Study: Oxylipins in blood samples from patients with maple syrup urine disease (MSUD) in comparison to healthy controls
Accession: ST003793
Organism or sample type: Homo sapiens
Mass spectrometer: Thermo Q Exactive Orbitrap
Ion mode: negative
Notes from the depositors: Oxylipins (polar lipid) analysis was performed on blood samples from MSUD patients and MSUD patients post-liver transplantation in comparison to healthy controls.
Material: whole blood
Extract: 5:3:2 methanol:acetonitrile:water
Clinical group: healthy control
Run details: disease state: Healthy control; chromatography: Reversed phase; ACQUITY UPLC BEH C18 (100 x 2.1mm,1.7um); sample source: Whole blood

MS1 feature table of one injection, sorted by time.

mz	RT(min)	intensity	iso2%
691.001	4.63	6.4e4	-
581.322	4.63	6.1e4	-
712.261	4.63	5.7e4	-
466.293	4.63	8.7e4	-
345.243	4.64	8.2e4	-
452.279	4.64	6.2e4	-
347.259	4.64	2.1e5	-
538.279	4.64	9.3e4	-
746.348	4.64	6.4e4	-
595.287	4.65	1.6e5	-
303.233	4.65	1.2e5	-
528.273	4.65	9.1e4	-
363.254	4.65	7.9e4	-
650.950	4.65	5.6e4	-
636.257	4.65	3.6e5	-
319.228	4.65	3.4e5	-
323.259	4.65	2.8e5	-
630.236	4.65	1.9e5	-
614.258	4.65	1.5e5	-
598.250	4.65	1.2e5	-
600.204	4.65	1.1e5	-
125.070	4.65	7.7e4	-
204.940	4.66	1.6e5	-
558.237	4.66	1.4e5	-
255.196	4.66	1.2e5	-
594.282	4.66	1.0e5	-
656.022	4.66	8.4e4	-
584.240	4.66	7.5e4	-
236.930	4.66	5.4e4	-
397.226	4.67	4.8e5	-
614.346	4.67	3.9e5	-
489.359	4.67	1.8e5	-
313.239	4.67	1.3e5	-
529.305	4.67	8.1e4	-
420.252	4.67	7.7e4	-
704.244	4.67	5.6e4	-
176.887	4.67	5.2e4	-
317.212	4.67	1.5e5	-
339.254	4.68	1.5e5	-
540.295	4.68	9.2e4	-
410.268	4.68	6.2e4	-
223.170	4.68	2.2e5	-
441.253	4.68	2.1e5	-
485.279	4.68	1.1e5	-
566.250	4.69	3.2e5	-
329.270	4.69	1.4e5	-
554.286	4.69	1.3e5	-
351.253	4.69	9.0e4	-
462.336	4.69	8.5e4	-
608.339	4.69	8.5e4	-
435.311	4.69	7.2e4	-
540.352	4.70	4.8e5	-
144.102	4.70	1.9e5	-
612.255	4.70	1.7e5	-
570.284	4.70	1.6e5	-
580.407	4.70	1.6e5	-
428.375	4.70	1.5e5	-
188.092	4.70	1.3e5	-
426.359	4.70	1.1e5	-
606.236	4.70	9.8e4	-
658.334	4.70	7.1e4	-
634.238	4.70	6.7e4	-
530.324	4.70	6.4e4	-
558.284	4.70	5.4e4	-
457.236	4.70	5.3e4	-
692.996	4.70	1.5e5	-
712.405	4.70	1.1e5	-
279.233	4.70	9.1e4	-
534.237	4.70	7.9e4	-
327.254	4.70	7.2e4	-
506.249	4.70	6.4e4	-
576.204	4.70	5.5e4	-
574.250	4.70	5.1e4	-
687.277	4.71	9.1e4	-
398.327	4.71	8.1e4	-
574.315	4.71	6.4e4	-
710.389	4.71	6.3e4	-
509.330	4.71	5.4e4	-
761.522	4.72	1.4e5	-
321.244	4.72	9.7e4	-
510.215	4.72	8.8e4	-
552.331	4.73	2.2e5	-
516.232	4.73	1.7e5	-
494.237	4.73	7.9e4	-
678.363	4.73	5.3e4	-
520.268	4.73	4.1e5	-
200.858	4.73	6.5e4	-
528.273	4.73	6.5e4	-
696.408	4.73	5.9e4	-
269.212	4.74	2.6e5	-
271.228	4.74	1.8e5	-
498.380	4.74	1.7e5	-
309.280	4.74	1.1e5	-
662.270	4.74	6.5e4	-
239.165	4.74	5.1e4	-
594.282	4.75	3.8e5	-
505.354	4.75	9.2e4	-
555.273	4.75	8.5e4	-
284.223	4.75	8.2e4	-
235.170	4.75	7.5e4	-
663.276	4.75	6.1e4	-
704.378	4.75	6.1e4	-
538.315	4.75	5.6e4	-
694.394	4.75	2.2e5	-
664.383	4.75	1.4e5	-
680.378	4.75	1.1e5	-
507.273	4.75	6.0e4	-
762.420	4.75	5.4e4	-
447.312	4.76	5.0e4	-
612.261	4.77	1.8e5	-
584.357	4.77	8.9e4	-
738.277	4.77	6.5e4	-
722.299	4.77	5.4e4	-
676.306	4.78	3.3e5	9
654.310	4.78	1.7e5	20
339.291	4.78	1.5e5	-
670.289	4.78	1.4e5	-
598.290	4.78	1.4e5	24
461.327	4.78	9.2e4	-
744.294	4.78	7.5e4	-
135.084	4.78	5.9e4	-
495.746	4.78	5.2e4	-
592.297	4.78	2.3e5	-
415.322	4.78	1.6e5	-
447.064	4.78	1.1e5	-
519.260	4.78	8.8e4	-
523.363	4.78	8.7e4	-
211.170	4.78	5.5e4	-
624.293	4.78	5.1e4	-
570.284	4.79	4.6e5	-
554.288	4.79	1.1e5	-
658.334	4.80	3.1e5	-
239.059	4.80	2.8e5	-
464.278	4.80	1.7e5	-
223.028	4.80	1.5e5	-
580.319	4.80	1.3e5	41
726.321	4.80	5.9e4	-
507.122	4.80	5.2e4	-
531.273	4.81	1.4e5	-
325.217	4.81	1.4e5	-
243.196	4.81	1.3e5	-
443.349	4.81	7.3e4	-
321.244	4.81	5.7e4	-
718.394	4.81	5.3e4	-
484.304	4.81	5.5e4	-
546.284	4.82	2.0e5	-
614.346	4.82	1.8e5	-
479.338	4.82	8.0e4	-
580.340	4.83	3.7e5	17
606.342	4.83	3.7e5	-
594.342	4.83	2.9e5	-
622.336	4.83	2.4e5	-
422.268	4.83	2.3e5	-
528.273	4.83	1.8e5	-
323.190	4.83	1.6e5	-
623.164	4.83	1.4e5	60
434.268	4.83	1.4e5	-
267.158	4.83	1.4e5	-
720.411	4.83	1.2e5	-
518.250	4.83	1.2e5	-
307.213	4.83	1.1e5	-
538.279	4.83	1.0e5	-
706.394	4.83	1.0e5	-
337.185	4.83	1.0e5	-
676.345	4.83	9.3e4	-
537.416	4.83	8.7e4	-
550.352	4.83	8.6e4	-
674.367	4.83	7.2e4	-
788.508	4.83	6.9e4	-
754.451	4.83	6.5e4	-
662.368	4.83	6.2e4	-
621.305	4.83	6.1e4	-
626.368	4.83	5.8e4	-
736.441	4.83	5.7e4	-
722.425	4.83	5.6e4	-
786.530	4.83	5.1e4	-
592.326	4.83	1.9e5	-
335.190	4.83	1.3e5	-
392.257	4.83	1.3e5	-
627.161	4.83	6.1e4	-
406.273	4.85	7.1e4	-
624.352	4.85	3.5e5	-
457.236	4.85	3.0e5	-
298.247	4.85	2.5e5	-
249.149	4.85	2.2e5	-
481.236	4.85	6.9e4	-
578.310	4.85	6.1e4	-
367.246	4.85	5.3e4	-
387.252	4.85	5.2e4	-
327.254	4.85	5.1e4	-
507.273	4.86	3.9e5	-
393.172	4.86	3.0e5	-
447.064	4.86	2.8e5	23
634.334	4.86	2.5e5	-
481.353	4.86	2.4e5	-
463.343	4.86	2.2e5	-
398.328	4.86	1.4e5	-
183.012	4.86	1.3e5	-
588.254	4.86	1.1e5	-
225.007	4.86	7.3e4	-
